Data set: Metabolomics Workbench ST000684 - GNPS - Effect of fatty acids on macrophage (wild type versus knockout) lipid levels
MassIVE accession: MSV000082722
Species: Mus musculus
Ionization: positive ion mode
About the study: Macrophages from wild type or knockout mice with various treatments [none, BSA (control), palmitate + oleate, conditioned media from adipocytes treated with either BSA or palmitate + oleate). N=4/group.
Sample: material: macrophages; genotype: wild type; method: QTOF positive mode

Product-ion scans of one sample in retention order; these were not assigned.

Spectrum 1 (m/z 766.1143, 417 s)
184.0729 | 1435 / 362.2769 | 857 /
378.2784 | 1661 / 379.2783 | 2114 /
380.2849 | 897 / 387.2880 | 2975 /
388.2942 | 5458 / 389.2967 | 3083 /
581.5394 | 957 / 625.5510 | 10000

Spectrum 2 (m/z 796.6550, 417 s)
184.0726 | 3816 / 653.5499 | 1149 /
654.5536 | 1938 / 655.5557 | 10000

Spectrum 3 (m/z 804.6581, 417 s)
184.0730 | 1321 / 619.5637 | 487 /
746.6046 | 10000

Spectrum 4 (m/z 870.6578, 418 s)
184.0725 | 1661 / 685.6056 | 598 /
812.6165 | 10000 / 870.6585 | 9858

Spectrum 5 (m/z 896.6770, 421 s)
184.0727 | 1030 / 838.6313 | 10000 /
896.6771 | 4761

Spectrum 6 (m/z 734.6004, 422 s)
184.0732 | 2196 / 591.5375 | 146 /
592.5375 | 219 / 593.5409 | 1718 /
734.5926 | 10000

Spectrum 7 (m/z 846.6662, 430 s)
184.0728 | 1102 / 788.6154 | 10000 /
846.6588 | 2839

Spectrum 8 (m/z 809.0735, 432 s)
184.0730 | 4692 / 185.0769 | 622 /
580.5361 | 537 / 667.5674 | 2283 /
668.5719 | 10000 / 809.0721 | 1576

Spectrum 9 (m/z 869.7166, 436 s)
184.0724 | 1437 / 684.5995 | 870 /
811.6700 | 10000 / 869.7127 | 1940

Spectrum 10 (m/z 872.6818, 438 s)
184.0731 | 1206 / 814.6323 | 10000

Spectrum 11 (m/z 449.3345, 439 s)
59.0629 | 6704 / 162.9489 | 269 /
419.3153 | 2576 / 419.8152 | 1639 /
430.3091 | 269 / 449.3364 | 10000

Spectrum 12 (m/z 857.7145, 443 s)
184.0724 | 1395 / 799.6682 | 10000 /
857.7228 | 1664

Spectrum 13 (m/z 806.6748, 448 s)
184.0728 | 1318 / 390.2755 | 522 /
417.3354 | 1313 / 665.5851 | 1827 /
748.6210 | 10000

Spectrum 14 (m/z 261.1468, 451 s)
98.9753 | 10000 / 99.9836 | 2069 /
140.0076 | 4899 / 141.0020 | 3440 /
159.0009 | 2088 / 159.0390 | 1566 /
160.0020 | 2094 / 201.0282 | 1760 /
220.0856 | 1228 / 226.1823 | 2800

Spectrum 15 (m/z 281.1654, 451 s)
121.0273 | 475 / 122.0290 | 492 /
149.0224 | 6104 / 150.0259 | 7930 /
151.0276 | 10000 / 206.0892 | 712 /
207.0919 | 1605 / 281.1642 | 2224

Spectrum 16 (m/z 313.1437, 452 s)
91.0551 | 7651 / 149.0213 | 10000 /
205.0844 | 3787 / 239.0697 | 527 /
313.1466 | 6431

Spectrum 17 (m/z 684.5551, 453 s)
293.2421 | 465 / 311.2334 | 702 /
339.2871 | 4031 / 385.2678 | 781 /
498.2709 | 404 / 649.5159 | 817 /
667.4540 | 1015 / 667.4810 | 2477 /
667.5471 | 2417 / 684.5609 | 10000

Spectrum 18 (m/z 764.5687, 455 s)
102.1280 | 641 / 184.0717 | 480 /
495.2585 | 533 / 551.3243 | 305 /
579.5331 | 4778 / 607.3922 | 979 /
663.4431 | 1259 / 663.4704 | 656 /
764.5648 | 10000

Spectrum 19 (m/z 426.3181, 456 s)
95.0860 | 111 / 162.9475 | 2271 /
184.0643 | 154 / 222.0194 | 465 /
264.2693 | 1169 / 265.2752 | 92 /
404.3197 | 304 / 417.3148 | 1196 /
417.8109 | 417 / 426.3180 | 10000

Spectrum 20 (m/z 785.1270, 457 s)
184.0732 | 4719 / 185.0817 | 1172 /
391.3179 | 2045 / 623.6183 | 2869 /
642.5831 | 3495 / 643.5678 | 2457 /
643.5950 | 3310 / 644.5377 | 1458 /
644.5879 | 10000 / 644.6151 | 3021

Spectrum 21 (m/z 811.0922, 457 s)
184.0729 | 5821 / 626.5849 | 1637 /
627.5847 | 4426 / 628.5892 | 3847 /
670.5861 | 964 / 750.5732 | 2234 /
751.5763 | 6421 / 752.5813 | 10000 /
776.5953 | 2328 / 787.6671 | 8498

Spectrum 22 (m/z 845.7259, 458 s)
184.0729 | 1793 / 787.6685 | 10000 /
845.7192 | 2003

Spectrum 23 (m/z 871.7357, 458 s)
184.0732 | 1534 / 813.6852 | 10000 /
871.7387 | 1711

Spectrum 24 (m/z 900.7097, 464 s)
184.0724 | 1328 / 813.6824 | 797 /
841.6019 | 406 / 842.6626 | 10000

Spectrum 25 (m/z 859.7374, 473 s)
184.0727 | 1603 / 801.6837 | 10000

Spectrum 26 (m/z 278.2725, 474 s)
98.9756 | 432 / 149.0229 | 10000 /
158.0113 | 745 / 205.0854 | 1395

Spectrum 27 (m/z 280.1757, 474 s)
121.0279 | 505 / 122.0316 | 402 /
149.0232 | 9951 / 150.0264 | 10000 /
205.0857 | 632 / 206.0891 | 1678

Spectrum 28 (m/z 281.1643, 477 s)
149.0223 | 5732 / 150.0257 | 6816 /
151.0275 | 10000 / 206.0865 | 800 /
207.0895 | 1785 / 281.1641 | 1909

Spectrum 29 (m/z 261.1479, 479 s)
54.9873 | 1620 / 88.1154 | 1758 /
98.9747 | 10000 / 99.9790 | 4324 /
139.9985 | 2401 / 158.9994 | 3542 /
159.0314 | 3542 / 159.9986 | 3158 /
160.0361 | 3750 / 201.0264 | 2213

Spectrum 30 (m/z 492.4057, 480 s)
102.1283 | 10000 / 149.0215 | 596 /
363.1734 | 561 / 419.2405 | 651 /
475.2970 | 1589 / 492.4029 | 5786

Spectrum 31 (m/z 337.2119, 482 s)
59.0625 | 10000 / 337.2130 | 5381

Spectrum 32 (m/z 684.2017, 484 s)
207.0314 | 278 / 221.0837 | 523 /
266.9997 | 246 / 281.0501 | 322 /
295.1038 | 146 / 341.0161 | 1996 /
355.0695 | 1252 / 400.9859 | 239 /
429.0883 | 2861 / 684.2017 | 10000

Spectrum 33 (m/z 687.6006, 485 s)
313.2637 | 2520 / 343.0165 | 3736 /
344.0247 | 3521 / 391.2811 | 4292 /
392.2875 | 6663 / 431.0881 | 3976 /
432.0769 | 2783 / 432.0947 | 2185 /
433.0832 | 3511 / 687.5954 | 10000

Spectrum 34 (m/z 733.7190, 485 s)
88.1116 | 3156 / 184.0739 | 3519 /
313.2717 | 3671 / 314.2832 | 2957 /
370.3328 | 3185 / 592.5711 | 2486 /
592.6021 | 1945 / 593.5714 | 2086 /
628.5990 | 3355 / 733.7130 | 10000

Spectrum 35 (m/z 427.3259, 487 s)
118.9238 | 217 / 162.9470 | 1724 /
185.1141 | 232 / 222.0202 | 826 /
264.2698 | 1219 / 376.3865 | 289 /
406.3414 | 251 / 418.3259 | 1998 /
418.8211 | 1301 / 427.3269 | 10000

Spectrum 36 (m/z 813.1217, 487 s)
184.0724 | 10000 / 341.3049 | 444 /
342.3061 | 473 / 606.5411 | 412 /
627.5389 | 779 / 628.5363 | 4397 /
633.6246 | 429 / 651.6467 | 763 /
671.6170 | 402

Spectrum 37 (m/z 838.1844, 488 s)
653.5482 | 778 / 654.6144 | 2559 /
655.6178 | 4307 / 778.6075 | 3550 /
779.6111 | 10000 / 838.1831 | 487

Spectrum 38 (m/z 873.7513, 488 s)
184.0727 | 1497 / 815.6968 | 10000 /
873.7499 | 1666

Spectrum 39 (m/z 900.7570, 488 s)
86.0982 | 705 / 184.0731 | 1524 /
695.6367 | 585 / 717.6176 | 2354 /
815.7010 | 5891 / 829.7165 | 1213 /
837.6844 | 769 / 840.6848 | 1420 /
841.6086 | 10000 / 842.7145 | 2771

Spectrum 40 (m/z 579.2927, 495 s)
301.1418 | 10000 / 579.2952 | 1710

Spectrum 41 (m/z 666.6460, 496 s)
551.5031 | 10000 / 631.5556 | 731 /
648.6304 | 1121 / 666.6404 | 5566

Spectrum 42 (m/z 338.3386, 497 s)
59.0625 | 7910 / 60.0657 | 1754 /
60.0841 | 2062 / 69.0732 | 629 /
149.0242 | 831 / 279.1627 | 644 /
303.3111 | 545 / 321.1877 | 582 /
321.3118 | 1024 / 338.3412 | 10000

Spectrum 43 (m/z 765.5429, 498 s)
184.0733 | 411 / 579.5379 | 1178 /
580.5351 | 10000 / 624.4751 | 405 /
707.5228 | 444

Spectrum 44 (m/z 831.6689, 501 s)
184.0723 | 10000 / 185.0746 | 2553 /
186.0768 | 663 / 492.3740 | 400 /
813.7085 | 562

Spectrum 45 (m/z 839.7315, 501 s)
264.2678 | 1054 / 265.2698 | 489 /
641.6392 | 967 / 654.5481 | 2803 /
655.5616 | 706 / 659.6475 | 4193 /
821.7031 | 10000

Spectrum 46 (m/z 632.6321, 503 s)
252.2685 | 187 / 264.2688 | 2020 /
265.2711 | 1009 / 266.2758 | 378 /
282.2792 | 327 / 283.2840 | 131 /
389.3053 | 125 / 602.6259 | 194 /
614.6167 | 954 / 632.6260 | 10000

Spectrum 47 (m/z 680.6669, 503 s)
59.0631 | 1781 / 264.2676 | 187 /
495.2642 | 465 / 551.3277 | 530 /
604.6036 | 613 / 607.3881 | 726 /
622.6127 | 167 / 662.6438 | 150 /
663.4503 | 2590 / 680.6636 | 10000

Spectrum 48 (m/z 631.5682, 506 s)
252.2682 | 1077 / 253.2724 | 781 /
264.2685 | 10000 / 265.2721 | 7753 /
282.2796 | 1721 / 283.2823 | 1355 /
601.6089 | 1275 / 613.6116 | 4881

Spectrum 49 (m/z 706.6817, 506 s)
59.0632 | 2654 / 264.2673 | 243 /
630.6169 | 1206 / 648.6272 | 254 /
704.4338 | 202 / 706.6802 | 10000

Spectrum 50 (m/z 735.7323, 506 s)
88.1132 | 3279 / 184.0732 | 242 /
264.2679 | 446 / 612.6030 | 198 /
630.6151 | 2634 / 648.6280 | 1055 /
735.7311 | 10000

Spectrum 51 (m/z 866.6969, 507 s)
184.0723 | 693 / 575.4734 | 204 /
681.5795 | 1456 / 683.6849 | 119 /
707.5914 | 136 / 725.6297 | 274 /
808.6041 | 194 / 831.7146 | 147 /
849.7045 | 149 / 866.6959 | 10000

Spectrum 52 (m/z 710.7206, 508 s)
88.1127 | 1686 / 89.1144 | 199 /
264.2698 | 402 / 265.2705 | 205 /
552.5151 | 180 / 604.5991 | 821 /
605.6006 | 1122 / 622.6184 | 363 /
623.6212 | 240 / 710.7126 | 10000

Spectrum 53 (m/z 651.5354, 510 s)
263.2543 | 244 / 264.2650 | 324 /
265.2705 | 395 / 266.2714 | 262 /
615.6138 | 345 / 631.6180 | 186 /
633.6254 | 3997 / 634.5905 | 217 /
634.6269 | 231 / 651.5307 | 10000

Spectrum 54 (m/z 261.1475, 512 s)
54.9844 | 1472 / 98.9755 | 10000 /
98.9988 | 878 / 99.9778 | 3828 /
141.0134 | 1048 / 158.9977 | 4945 /
159.0379 | 3755 / 159.9891 | 836 /
160.0402 | 1613 / 201.0582 | 1876

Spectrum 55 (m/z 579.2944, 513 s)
301.1408 | 10000 / 579.2929 | 1697

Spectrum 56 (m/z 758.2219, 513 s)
147.0645 | 198 / 221.0826 | 471 /
281.0508 | 1940 / 326.9638 | 170 /
341.0176 | 874 / 355.0701 | 640 /
415.0355 | 600 / 429.0887 | 1096 /
503.1059 | 1573 / 758.2213 | 10000

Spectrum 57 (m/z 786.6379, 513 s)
184.0714 | 512 / 339.2874 | 597 /
390.2765 | 186 / 392.2881 | 617 /
395.3508 | 1204 / 397.3674 | 385 /
448.3524 | 350 / 601.5101 | 182 /
645.6117 | 636 / 786.6281 | 10000

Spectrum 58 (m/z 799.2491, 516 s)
59.0625 | 759 / 149.0202 | 514 /
184.0706 | 815 / 279.1694 | 401 /
391.2840 | 1648 / 392.2860 | 1617 /
781.6483 | 322 / 781.7097 | 349 /
782.6263 | 645 / 799.2457 | 10000

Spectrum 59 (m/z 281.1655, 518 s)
122.0318 | 419 / 149.0230 | 5859 /
150.0268 | 8857 / 151.0277 | 10000 /
206.0879 | 662 / 207.0913 | 1594 /
281.1650 | 2367

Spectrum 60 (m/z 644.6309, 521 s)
252.2682 | 149 / 264.2682 | 1282 /
278.2832 | 412 / 282.2752 | 206 /
609.5682 | 243 / 609.5926 | 204 /
614.6400 | 121 / 626.6116 | 310 /
626.6453 | 170 / 644.6259 | 10000

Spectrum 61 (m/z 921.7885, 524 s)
59.0626 | 133 / 184.0705 | 198 /
642.6089 | 151 / 643.6199 | 544 /
861.5582 | 57 / 861.5891 | 56 /
862.6436 | 133 / 863.7128 | 454 /
886.7426 | 70 / 921.7789 | 10000

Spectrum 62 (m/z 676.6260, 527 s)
292.2974 | 1387 / 315.2658 | 992 /
389.3047 | 3533 / 390.3106 | 909 /
391.3151 | 1196 / 417.3367 | 770 /
641.5833 | 3350 / 658.6454 | 5933 /
659.5943 | 10000 / 676.6342 | 8379

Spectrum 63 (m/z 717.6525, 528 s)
59.0627 | 2511 / 184.0741 | 3947 /
576.5060 | 5080 / 602.5258 | 10000 /
603.5459 | 1925 / 610.2775 | 1936 /
616.1668 | 1945 / 616.1835 | 2723 /
685.6655 | 5950 / 699.6246 | 2073

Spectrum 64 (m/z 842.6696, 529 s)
264.2675 | 194 / 644.6467 | 189 /
656.5695 | 207 / 657.5774 | 3066 /
662.6776 | 638 / 672.6277 | 208 /
680.6924 | 205 / 782.5893 | 146 /
824.7246 | 1960 / 842.6768 | 10000

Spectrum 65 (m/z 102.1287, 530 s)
58.0675 | 707 / 60.0472 | 7549 /
60.0839 | 3018 / 74.0983 | 425 /
102.1278 | 10000

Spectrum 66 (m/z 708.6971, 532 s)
59.0635 | 2957 / 264.2676 | 305 /
614.6248 | 124 / 632.6343 | 1277 /
650.6396 | 300 / 706.4330 | 129 /
708.6949 | 10000

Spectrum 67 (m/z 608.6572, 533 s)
268.2995 | 7736 / 286.3093 | 1320 /
340.3570 | 3181 / 590.6226 | 10000

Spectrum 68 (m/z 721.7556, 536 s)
59.0629 | 180 / 88.1132 | 2250 /
397.2712 | 352 / 422.3678 | 198 /
580.5323 | 339 / 606.5520 | 895 /
634.6453 | 995 / 686.6194 | 715 /
704.6325 | 223 / 721.7466 | 10000

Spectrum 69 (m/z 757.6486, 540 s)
59.0634 | 330 / 574.4810 | 143 /
613.8840 | 165 / 614.8787 | 90 /
625.5301 | 123 / 675.6494 | 108 /
698.5052 | 137 / 699.5950 | 192 /
739.6497 | 136 / 757.6469 | 10000

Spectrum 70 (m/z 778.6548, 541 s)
221.0490 | 1189 / 237.0423 | 317 /
389.2930 | 259 / 461.2967 | 320 /
473.3266 | 1825 / 593.5439 | 390 /
725.6066 | 748 / 743.6150 | 6382 /
761.6415 | 1101 / 778.6562 | 10000

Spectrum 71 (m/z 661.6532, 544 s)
346.3347 | 505 / 360.3525 | 506 /
626.6069 | 10000 / 643.6144 | 637

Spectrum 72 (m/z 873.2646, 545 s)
59.0633 | 525 / 184.0725 | 1043 /
687.6330 | 435 / 688.6343 | 2241 /
786.5981 | 1103 / 815.7010 | 381 /
855.7238 | 441 / 855.8251 | 358 /
856.7064 | 741 / 873.2708 | 10000

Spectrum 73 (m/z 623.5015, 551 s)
254.2826 | 141 / 255.2798 | 137 /
327.0843 | 82 / 328.0880 | 147 /
337.2753 | 528 / 588.5791 | 103 /
605.5850 | 188 / 605.6393 | 854 /
606.6229 | 1237 / 623.4988 | 10000

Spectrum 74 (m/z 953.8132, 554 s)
149.0221 | 652 / 205.0854 | 817 /
279.1591 | 3494 / 360.3542 | 588 /
640.6260 | 10000 / 658.6382 | 441 /
675.6653 | 3521

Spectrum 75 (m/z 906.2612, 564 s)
221.0840 | 278 / 281.0507 | 347 /
295.1034 | 127 / 341.0179 | 427 /
355.0692 | 1047 / 429.0886 | 1599 /
503.1055 | 177 / 633.5097 | 130 /
871.7510 | 144 / 906.2594 | 10000

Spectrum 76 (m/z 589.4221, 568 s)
137.1303 | 807 / 197.0803 | 2317 /
251.1395 | 328 / 293.1741 | 472 /
311.2580 | 609 / 339.2853 | 508 /
557.5572 | 489 / 557.5768 | 326 /
571.6136 | 495 / 589.4225 | 10000

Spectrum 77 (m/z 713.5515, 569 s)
197.0792 | 1694 / 411.3440 | 362 /
412.3498 | 349 / 439.3773 | 612 /
440.3787 | 1104 / 468.4030 | 613 /
496.4521 | 572 / 552.5063 | 594 /
580.5367 | 608 / 713.5482 | 10000

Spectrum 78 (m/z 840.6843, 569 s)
655.5624 | 4851 / 763.4924 | 268 /
775.5424 | 266 / 793.5446 | 229 /
823.7319 | 832 / 840.6797 | 10000

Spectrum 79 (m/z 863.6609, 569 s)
69.0457 | 856 / 549.4875 | 393 /
563.4664 | 465 / 564.4783 | 845 /
577.5175 | 573 / 578.5250 | 688 /
589.4876 | 730 / 590.4811 | 1328 /
846.7233 | 2067 / 863.6670 | 10000

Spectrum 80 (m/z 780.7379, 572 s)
212.2360 | 114 / 223.0443 | 144 /
389.3047 | 156 / 474.3295 | 154 /
475.3286 | 367 / 639.5685 | 118 /
727.6116 | 180 / 745.6226 | 1799 /
763.6340 | 221 / 780.7427 | 10000

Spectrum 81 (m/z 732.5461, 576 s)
184.0727 | 1112 / 389.3115 | 105 /
547.3325 | 130 / 617.5659 | 109 /
697.6758 | 102 / 714.6313 | 79 /
714.6987 | 243 / 715.6593 | 439 /
715.7216 | 97 / 732.5502 | 10000

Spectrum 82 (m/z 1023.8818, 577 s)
59.0624 | 178 / 184.0728 | 1216 /
739.6125 | 64 / 741.6255 | 72 /
767.6422 | 118 / 769.6588 | 92 /
1023.8822 | 10000

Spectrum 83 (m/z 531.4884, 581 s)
123.1161 | 414 / 458.4188 | 64 /
494.9419 | 535 / 495.4433 | 91 /
529.8098 | 99 / 531.4876 | 10000

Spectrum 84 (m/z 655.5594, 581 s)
255.2095 | 2177 / 377.1302 | 283 /
383.3365 | 251 / 384.3208 | 195 /
384.3413 | 293 / 385.3312 | 298 /
511.4499 | 1056 / 551.5176 | 315 /
606.6209 | 244 / 655.5688 | 10000

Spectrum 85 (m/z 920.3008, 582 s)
221.0832 | 1289 / 295.1008 | 787 /
369.1194 | 964 / 601.5185 | 1982 /
605.5397 | 874 / 850.7969 | 568 /
860.5972 | 544 / 885.7894 | 4236 /
903.7867 | 550 / 920.3092 | 10000

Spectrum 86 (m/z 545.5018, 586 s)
123.1162 | 478 / 184.0715 | 183 /
417.3178 | 119 / 485.8546 | 98 /
508.9499 | 316 / 508.9820 | 106 /
509.4633 | 149 / 528.3421 | 94 /
543.7593 | 142 / 545.5046 | 10000

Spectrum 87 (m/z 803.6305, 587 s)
413.2656 | 6255 / 803.6312 | 10000

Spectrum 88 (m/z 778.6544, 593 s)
221.0471 | 1608 / 461.2958 | 608 /
473.3301 | 2759 / 725.6138 | 1183 /
743.6190 | 10000 / 761.6340 | 1223 /
778.6570 | 8994

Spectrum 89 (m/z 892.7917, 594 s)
547.4728 | 536 / 575.3793 | 443 /
577.5197 | 1337 / 593.5145 | 560 /
601.5192 | 598 / 619.5282 | 1088 /
827.6628 | 1310 / 857.7127 | 1577 /
875.7385 | 756 / 892.7821 | 10000

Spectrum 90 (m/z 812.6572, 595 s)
184.0708 | 617 / 197.0812 | 585 /
207.9977 | 929 / 341.2996 | 1000 /
627.5307 | 10000 / 628.5252 | 565 /
794.6594 | 416 / 794.6937 | 1294

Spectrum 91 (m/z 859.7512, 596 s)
59.0617 | 339 / 207.9969 | 160 /
764.5272 | 215 / 772.4935 | 232 /
794.5302 | 157 / 799.4650 | 189 /
800.4351 | 205 / 841.8253 | 194 /
841.8445 | 258 / 859.7502 | 10000

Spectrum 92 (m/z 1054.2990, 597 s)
184.0734 | 390 / 221.0844 | 263 /
281.0512 | 505 / 295.1034 | 164 /
341.0186 | 204 / 355.0700 | 1129 /
429.0896 | 593 / 503.1046 | 455 /
1037.2611 | 158 / 1054.2990 | 10000

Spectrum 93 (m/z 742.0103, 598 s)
576.8474 | 115 / 577.8504 | 2340 /
627.5343 | 457 / 659.9315 | 1066 /
742.0090 | 10000

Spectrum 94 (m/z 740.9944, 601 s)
361.2680 | 1045 / 362.2781 | 1788 /
380.2624 | 641 / 545.4960 | 1072 /
546.0067 | 1357 / 576.8475 | 3032 /
626.5198 | 1432 / 658.9221 | 1290 /
705.6661 | 2181 / 740.9997 | 10000

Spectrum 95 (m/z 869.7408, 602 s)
523.4718 | 1884 / 524.4750 | 2237 /
564.8018 | 1139 / 565.8040 | 10000 /
566.8148 | 525 / 596.4736 | 748 /
613.8925 | 4584 / 624.4971 | 638 /
684.6030 | 1274 / 869.7351 | 7675

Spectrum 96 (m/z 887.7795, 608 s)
59.0620 | 354 / 581.8342 | 1478 /
582.8384 | 4062 / 583.8417 | 3167 /
613.8955 | 879 / 614.8967 | 1812 /
615.8994 | 2013 / 887.7701 | 10000

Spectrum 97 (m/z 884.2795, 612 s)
537.4888 | 1665 / 563.5046 | 1760 /
579.8177 | 2596 / 580.8273 | 2261 /
611.5018 | 1318 / 611.8791 | 1284 /
612.8871 | 1047 / 625.5198 | 1274 /
867.7460 | 1499 / 884.2827 | 10000

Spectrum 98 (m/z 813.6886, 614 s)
184.0715 | 229 / 557.4507 | 92 /
559.4617 | 51 / 571.4656 | 55 /
628.5388 | 356 / 740.7214 | 101 /
795.6857 | 65 / 813.6924 | 10000

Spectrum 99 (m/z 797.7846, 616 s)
496.4407 | 81 / 523.4714 | 989 /
524.4750 | 1770 / 551.5028 | 487 /
552.5062 | 1100 / 658.6495 | 125 /
724.6956 | 480 / 795.2265 | 98 /
797.7771 | 10000

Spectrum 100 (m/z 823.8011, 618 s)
523.4722 | 2492 / 524.4753 | 4350 /
549.4880 | 5148 / 550.4912 | 10000 /
551.5034 | 2580 / 552.5071 | 5070 /
577.5187 | 1872 / 578.5223 | 4545

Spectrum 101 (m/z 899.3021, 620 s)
313.2664 | 1877 / 551.5031 | 4607 /
552.5067 | 5885 / 577.5187 | 5113 /
578.5231 | 6937 / 600.5073 | 2057 /
625.5203 | 5866 / 626.5237 | 10000 /
882.7637 | 7909 / 899.3055 | 2275

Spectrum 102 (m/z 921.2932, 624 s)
611.8788 | 113 / 612.8831 | 137 /
613.8907 | 478 / 614.8950 | 1533 /
615.8978 | 2349 / 616.9010 | 2084 /
632.8513 | 139 / 633.8593 | 153 /
918.3679 | 123 / 921.3028 | 10000

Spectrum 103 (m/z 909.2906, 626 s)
604.8342 | 1250 / 605.8422 | 1636 /
606.8480 | 1603 / 607.8547 | 1484 /
608.8580 | 1224 / 609.8638 | 1087 /
610.8696 | 801 / 611.8771 | 438 /
612.8799 | 191 / 909.2967 | 10000

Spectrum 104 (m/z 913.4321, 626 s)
607.8538 | 979 / 608.8591 | 8448 /
609.8655 | 10000 / 610.8712 | 8817 /
611.8781 | 6461 / 612.8841 | 4054 /
613.8911 | 1828

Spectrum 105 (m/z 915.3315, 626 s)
609.8663 | 1040 / 610.8710 | 5962 /
611.8771 | 6230 / 612.8832 | 4724 /
613.8904 | 2452 / 614.8941 | 385 /
915.3302 | 10000

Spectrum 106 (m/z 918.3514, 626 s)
611.8954 | 476 / 612.8831 | 3284 /
613.8885 | 9995 / 614.8964 | 3369 /
615.8919 | 659 / 918.3469 | 10000

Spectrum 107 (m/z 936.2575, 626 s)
591.5319 | 350 / 612.8856 | 214 /
613.8884 | 405 / 614.8933 | 172 /
918.3515 | 264 / 918.7802 | 105 /
919.7456 | 117 / 919.7885 | 166 /
933.7859 | 70 / 936.2601 | 10000

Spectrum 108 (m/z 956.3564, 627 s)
59.0635 | 502 / 387.2884 | 85 /
609.5204 | 130 / 611.5369 | 178 /
673.5183 | 2125 / 699.5323 | 1938 /
939.7705 | 314 / 956.3597 | 10000

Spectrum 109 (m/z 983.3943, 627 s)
88.1126 | 1106 / 637.5554 | 524 /
638.5635 | 458 / 699.5266 | 713 /
699.5544 | 388 / 700.5416 | 2247 /
726.5584 | 441 / 923.3118 | 2417 /
924.3163 | 497 / 983.3970 | 10000

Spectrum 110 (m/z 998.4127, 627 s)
102.1286 | 574 / 612.8712 | 809 /
612.8979 | 479 / 719.5593 | 758 /
720.5695 | 1103 / 916.2559 | 2083 /
938.5831 | 385 / 938.6109 | 433 /
938.8107 | 529 / 998.4094 | 10000

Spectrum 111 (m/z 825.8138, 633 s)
523.4714 | 154 / 524.4743 | 262 /
551.5020 | 1001 / 552.5047 | 1818 /
579.5334 | 105 / 580.5360 | 253 /
686.6794 | 128 / 752.7253 | 465 /
823.1682 | 98 / 825.8079 | 10000

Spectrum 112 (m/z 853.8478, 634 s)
551.5026 | 1544 / 552.5027 | 4288 /
553.5092 | 5992 / 554.5131 | 4662 /
577.5187 | 1136 / 578.5225 | 4303 /
579.5258 | 10000 / 580.5286 | 9486 /
581.5458 | 973 / 780.7544 | 1535

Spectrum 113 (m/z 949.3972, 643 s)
301.1312 | 329 / 602.5475 | 316 /
602.5713 | 296 / 612.8899 | 1244 /
613.8928 | 1199 / 644.9391 | 3235 /
645.9423 | 1865 / 853.8654 | 423 /
932.8278 | 590 / 949.4013 | 10000

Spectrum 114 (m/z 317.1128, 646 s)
102.1258 | 467 / 187.9957 | 159 /
191.0931 | 160 / 256.9649 | 1575 /
257.2574 | 278 / 275.1571 | 288 /
282.2600 | 388 / 299.1468 | 200 /
300.1510 | 401 / 317.1136 | 10000

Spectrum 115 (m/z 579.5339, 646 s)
301.1407 | 10000 / 579.5326 | 2971

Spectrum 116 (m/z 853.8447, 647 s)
551.5014 | 756 / 552.5059 | 1299 /
566.5217 | 96 / 579.5342 | 1010 /
580.5370 | 1868 / 714.7094 | 108 /
780.7546 | 421 / 851.1167 | 101 /
853.8365 | 10000

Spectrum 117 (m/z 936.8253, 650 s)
88.1130 | 10000 / 591.5670 | 2847 /
637.5538 | 461 / 651.5353 | 2622 /
653.5483 | 6119 / 679.5620 | 3010 /
919.8034 | 1000

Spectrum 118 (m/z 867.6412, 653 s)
253.2523 | 441 / 579.5318 | 7944 /
580.5353 | 10000 / 582.1190 | 513 /
865.0468 | 400
